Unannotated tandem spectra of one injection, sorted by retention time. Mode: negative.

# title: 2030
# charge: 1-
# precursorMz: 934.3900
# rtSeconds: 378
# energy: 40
#mass/charge Intensity
902.406 100
78.957 66
236.861 58
156.894 45
574.158 24
255.234 16
395.123 9
212.921 9
730.396 9
604.572 9
467.134 9
123.829 8
//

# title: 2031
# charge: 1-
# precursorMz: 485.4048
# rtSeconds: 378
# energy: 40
#mass/charge Intensity
439.409 100
328.308 2
351.088 2
166.216 2
54.076 2
61.045 1
//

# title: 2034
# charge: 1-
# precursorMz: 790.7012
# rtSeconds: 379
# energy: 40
#mass/charge Intensity
78.958 100
703.669 44
421.415 40
152.995 38
327.236 38
281.249 24
255.234 22
750.320 16
283.243 13
472.357 12
493.208 11
610.726 11
276.065 10
234.964 9
//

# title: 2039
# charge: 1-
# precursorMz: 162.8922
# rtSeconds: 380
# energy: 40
#mass/charge Intensity
162.893 100
92.994 6
145.890 6
142.992 4
116.919 2
94.992 2
91.017 2
119.049 1
114.999 1
55.085 1
//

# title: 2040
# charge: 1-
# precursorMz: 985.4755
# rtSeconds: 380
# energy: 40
#mass/charge Intensity
78.957 100
985.473 75
179.891 49
196.894 43
116.927 34
115.919 26
283.264 25
180.900 21
99.925 18
967.456 14
322.036 12
163.022 11
472.849 11
70.940 10
//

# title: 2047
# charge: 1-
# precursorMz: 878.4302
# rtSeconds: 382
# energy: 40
#mass/charge Intensity
78.958 100
518.196 68
196.895 42
179.891 32
116.927 26
279.233 19
818.562 17
590.200 17
115.919 13
180.899 11
331.266 11
279.968 10
328.237 9
255.231 9
283.247 9
815.773 8
327.188 8
470.207 8
431.732 8
193.808 7
//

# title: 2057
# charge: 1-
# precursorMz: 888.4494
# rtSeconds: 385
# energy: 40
#mass/charge Intensity
78.958 100
281.249 33
196.895 30
179.892 27
99.924 23
544.215 19
870.434 18
152.995 18
115.919 14
196.038 10
828.406 9
141.959 7
638.587 7
226.960 7
772.622 7
568.102 7
518.562 7
305.876 6
422.036 6
//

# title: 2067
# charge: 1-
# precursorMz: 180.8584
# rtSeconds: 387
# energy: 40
#mass/charge Intensity
180.858 100
163.887 6
79.956 3
132.989 3
92.992 3
164.895 2
136.983 2
94.993 2
140.994 2
161.002 2
160.985 1
139.076 1
58.969 1
104.995 1
51.992 1
//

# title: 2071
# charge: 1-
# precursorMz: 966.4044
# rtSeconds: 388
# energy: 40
#mass/charge Intensity
934.415 100
115.919 69
78.957 63
242.861 56
162.893 36
158.975 15
241.862 14
606.174 13
281.248 12
161.893 10
652.163 8
427.140 8
145.889 7
178.874 6
187.924 6
122.000 6
160.892 6
171.893 6
240.857 6
146.898 6
354.340 5
407.458 5
350.968 5
216.752 5
90.881 5
//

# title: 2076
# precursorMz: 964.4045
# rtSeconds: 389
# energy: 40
#mass/charge Intensity
932.419 100
78.958 72
240.859 53
160.892 36
239.861 20
604.177 14
159.893 13
281.248 11
144.897 8
471.123 7
216.919 7
122.000 7
663.661 5
265.890 5
197.039 5
467.463 5
//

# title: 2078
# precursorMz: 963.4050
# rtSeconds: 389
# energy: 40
#mass/charge Intensity
931.417 100
78.958 66
239.860 60
159.893 41
238.859 14
603.178 12
158.892 11
143.898 8
281.250 8
923.156 6
782.440 6
424.142 6
715.848 6
184.925 6
376.941 6
418.823 5
250.724 5
//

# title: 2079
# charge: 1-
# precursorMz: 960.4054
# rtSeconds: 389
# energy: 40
#mass/charge Intensity
928.418 100
236.861 70
78.957 65
156.894 47
600.176 25
261.895 10
421.143 9
281.248 8
812.038 8
685.838 8
796.635 7
784.210 7
355.793 7
384.741 6
355.908 6
112.996 6
//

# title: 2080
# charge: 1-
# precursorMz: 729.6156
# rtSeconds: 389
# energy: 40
#mass/charge Intensity
96.504 100
249.552 37
117.496 35
73.977 33
56.357 32
107.524 31
80.950 31
111.610 30
112.560 29
151.360 29
//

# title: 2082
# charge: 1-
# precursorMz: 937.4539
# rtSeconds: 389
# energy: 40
#mass/charge Intensity
78.957 100
581.216 37
281.249 21
537.227 20
196.038 14
905.399 13
270.968 10
478.296 8
845.442 8
140.011 8
928.674 8
627.198 8
479.297 8
553.227 7
139.906 7
155.901 7
206.107 6
179.873 6
//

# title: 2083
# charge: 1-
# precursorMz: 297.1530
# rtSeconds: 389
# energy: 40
#mass/charge Intensity
297.153 100
183.011 51
197.026 5
256.984 3
184.019 3
62.963 2
228.990 2
188.996 2
230.027 2
217.765 2
260.848 2
//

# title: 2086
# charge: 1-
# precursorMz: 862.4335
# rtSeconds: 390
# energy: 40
#mass/charge Intensity
78.958 100
283.265 26
241.013 24
279.233 23
96.968 19
152.995 19
284.268 17
280.236 17
196.894 12
255.233 12
179.891 10
99.924 9
115.919 9
844.427 8
518.199 6
223.003 6
802.387 6
644.354 5
339.122 5
581.311 5
141.960 5
712.697 5
419.257 5
429.029 4
180.899 4
420.259 4
//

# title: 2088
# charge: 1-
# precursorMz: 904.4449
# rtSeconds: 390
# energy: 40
#mass/charge Intensity
78.958 100
544.213 75
179.891 39
196.894 36
116.927 34
590.194 24
180.899 19
115.920 17
281.249 10
881.380 10
99.924 9
153.838 9
152.995 8
413.668 8
233.963 8
181.922 8
//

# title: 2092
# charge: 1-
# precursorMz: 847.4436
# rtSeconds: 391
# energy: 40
#mass/charge Intensity
847.447 100
78.958 84
115.919 34
179.892 25
116.927 22
196.894 21
255.234 16
180.899 13
99.925 12
236.926 10
235.918 9
152.995 9
829.442 7
235.872 7
72.877 6
183.798 6
//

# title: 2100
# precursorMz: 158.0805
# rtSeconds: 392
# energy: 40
#mass/charge Intensity
115.919 100
116.070 28
58.028 17
158.081 9
114.091 7
140.070 6
99.925 5
116.927 5
98.060 3
100.932 3
141.890 3
113.925 1
//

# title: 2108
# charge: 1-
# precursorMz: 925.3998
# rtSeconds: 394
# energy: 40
#mass/charge Intensity
875.399 100
242.861 92
78.958 62
162.892 47
255.233 21
241.863 14
819.368 13
152.994 13
663.458 13
74.983 12
146.898 12
151.989 10
89.906 10
//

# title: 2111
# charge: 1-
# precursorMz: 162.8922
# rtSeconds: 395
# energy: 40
#mass/charge Intensity
162.893 100
92.994 9
145.889 6
142.992 4
118.992 2
91.017 2
119.049 1
94.993 1
135.044 1
80.935 1
142.114 1
99.954 1
//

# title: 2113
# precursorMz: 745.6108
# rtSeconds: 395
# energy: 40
#mass/charge Intensity
255.233 100
367.441 90
280.233 84
256.234 81
606.112 77
317.234 67
57.948 67
366.934 66
100.938 66
87.073 62
//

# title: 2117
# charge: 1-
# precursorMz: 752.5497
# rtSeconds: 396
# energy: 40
#mass/charge Intensity
281.249 100
255.233 81
752.550 59
78.957 31
158.026 13
152.994 6
176.037 3
740.790 2
263.837 2
210.991 2
54.995 2
118.870 2
//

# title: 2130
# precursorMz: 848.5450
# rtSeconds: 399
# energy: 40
#mass/charge Intensity
283.267 100
327.234 95
78.957 71
848.549 56
152.995 26
115.920 23
283.238 20
369.346 17
703.937 16
538.314 16
578.452 16
156.072 13
//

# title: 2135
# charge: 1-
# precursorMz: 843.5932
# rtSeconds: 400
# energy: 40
#mass/charge Intensity
115.919 100
158.974 27
100.932 5
221.037 5
269.072 4
129.877 3
121.093 3
//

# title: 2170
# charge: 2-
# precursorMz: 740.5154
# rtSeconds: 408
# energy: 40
#mass/charge Intensity
740.516 100
304.236 74
303.233 56
255.233 48
256.236 48
305.239 35
257.239 16
140.011 10
453.282 8
454.287 7
196.038 7
259.245 4
260.247 4
303.269 3
452.275 3
212.235 2
287.710 2
822.824 2
128.304 2
168.840 2
134.392 2
//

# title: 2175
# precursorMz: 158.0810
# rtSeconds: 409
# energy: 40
#mass/charge Intensity
115.919 100
116.070 31
58.028 30
158.081 13
114.091 9
140.070 8
98.060 6
141.889 5
116.927 4
99.924 3
142.890 3
100.932 3
112.075 2
113.925 2
68.049 1
//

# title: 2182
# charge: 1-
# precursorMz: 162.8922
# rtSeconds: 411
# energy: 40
#mass/charge Intensity
162.893 100
92.994 9
145.889 7
142.992 4
118.992 2
119.049 1
114.999 1
94.992 1
118.923 1
68.994 1
91.017 1
116.919 1
//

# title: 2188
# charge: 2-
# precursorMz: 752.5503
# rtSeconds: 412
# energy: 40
#mass/charge Intensity
752.552 100
281.248 78
255.233 41
1381.742 6
158.026 6
1296.206 6
1063.682 6
607.535 5
852.552 5
300.889 5
511.026 5
//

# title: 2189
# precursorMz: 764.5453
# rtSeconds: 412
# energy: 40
#mass/charge Intensity
329.249 100
255.233 82
241.218 26
303.233 26
78.958 25
281.249 15
140.011 11
704.525 10
452.279 8
196.037 5
285.259 5
61.987 4
478.295 3
59.012 3
241.241 2
122.000 2
259.244 2
480.310 2
434.270 2
226.888 2
168.042 1
726.081 1
126.039 1
//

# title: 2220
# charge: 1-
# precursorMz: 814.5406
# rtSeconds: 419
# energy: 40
#mass/charge Intensity
327.234 100
307.264 93
78.958 43
283.243 36
814.549 30
587.860 21
178.169 19
465.369 18
223.759 18
281.027 18
487.199 17
233.834 17
//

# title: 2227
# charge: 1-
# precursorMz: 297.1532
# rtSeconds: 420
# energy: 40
#mass/charge Intensity
297.153 100
183.011 51
197.027 5
184.019 3
228.990 3
256.983 3
62.963 3
276.989 2
79.955 2
216.008 2
170.004 2
68.994 2
140.995 1
190.992 1
239.764 1
162.796 1
102.955 1
//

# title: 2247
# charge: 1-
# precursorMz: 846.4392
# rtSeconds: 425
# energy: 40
#mass/charge Intensity
78.958 100
196.894 41
99.924 36
179.891 29
502.203 29
846.439 25
239.238 17
786.394 16
115.919 16
828.432 15
375.230 13
141.959 13
180.900 10
114.948 8
116.927 6
163.896 6
842.412 5
178.884 4
520.214 4
177.911 4
536.210 3
204.924 3
519.206 3
205.931 3
152.994 3
375.192 3
96.968 3
61.987 3
181.908 3
327.236 3
500.192 3
436.284 2
116.919 2
77.904 2
352.828 2
//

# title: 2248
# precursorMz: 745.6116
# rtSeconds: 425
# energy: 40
#mass/charge Intensity
327.234 100
283.245 38
78.958 38
436.283 26
479.735 11
230.214 9
87.948 9
152.898 9
89.861 8
//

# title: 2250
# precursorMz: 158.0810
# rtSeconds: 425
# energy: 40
#mass/charge Intensity
115.919 100
116.070 26
58.028 24
158.081 10
114.091 8
140.070 6
98.060 4
116.928 4
99.924 3
141.889 3
100.932 3
112.075 3
142.890 2
132.922 1
113.925 1
68.049 1
//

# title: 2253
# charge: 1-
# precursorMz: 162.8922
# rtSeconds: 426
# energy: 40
#mass/charge Intensity
162.893 100
92.994 7
145.890 7
142.992 4
116.920 3
118.992 2
118.923 2
91.018 1
94.993 1
74.914 1
116.928 1
119.049 1
149.818 1
90.017 1
108.122 1
//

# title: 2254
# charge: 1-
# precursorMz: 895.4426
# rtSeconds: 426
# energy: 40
#mass/charge Intensity
78.958 100
539.208 50
495.215 31
511.210 23
803.429 17
139.907 14
493.206 12
436.282 12
187.892 11
437.287 11
155.901 8
491.183 7
467.256 6
226.993 6
716.339 6
507.159 6
140.012 6
270.967 5
118.930 5
73.875 5
62.963 5
102.026 5
//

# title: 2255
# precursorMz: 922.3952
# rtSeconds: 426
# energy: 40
#mass/charge Intensity
890.406 100
78.958 46
240.859 30
160.892 21
562.161 15
239.861 15
239.239 9
159.893 8
223.857 7
890.241 6
169.893 5
457.167 5
122.000 4
255.846 4
143.899 4
561.156 4
519.123 4
175.878 4
550.298 4
463.426 4
629.427 4
143.889 4
347.805 3
296.881 3
199.927 3
//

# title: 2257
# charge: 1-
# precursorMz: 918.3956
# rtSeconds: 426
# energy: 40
#mass/charge Intensity
886.406 100
78.957 51
236.861 50
156.894 35
558.163 27
251.849 13
219.858 11
140.899 9
819.707 7
239.239 6
319.934 6
144.072 6
586.167 6
558.092 5
//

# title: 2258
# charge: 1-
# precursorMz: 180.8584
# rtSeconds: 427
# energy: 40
#mass/charge Intensity
180.858 100
163.887 7
136.982 3
164.895 2
161.001 2
79.956 2
92.992 2
140.994 2
132.989 1
68.994 1
139.074 1
137.060 1
160.985 1
68.070 1
//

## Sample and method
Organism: Mus musculus
Acquired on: Thermo Q Exactive Plus Orbitrap
Run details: material: heart; method: negative ion mode, reversed phase C18; treatment: sham surgery (control); genotype: Fgf21 floxed control (wild type); time: 8 weeks post-surgery; surgery: Sham
Dataset: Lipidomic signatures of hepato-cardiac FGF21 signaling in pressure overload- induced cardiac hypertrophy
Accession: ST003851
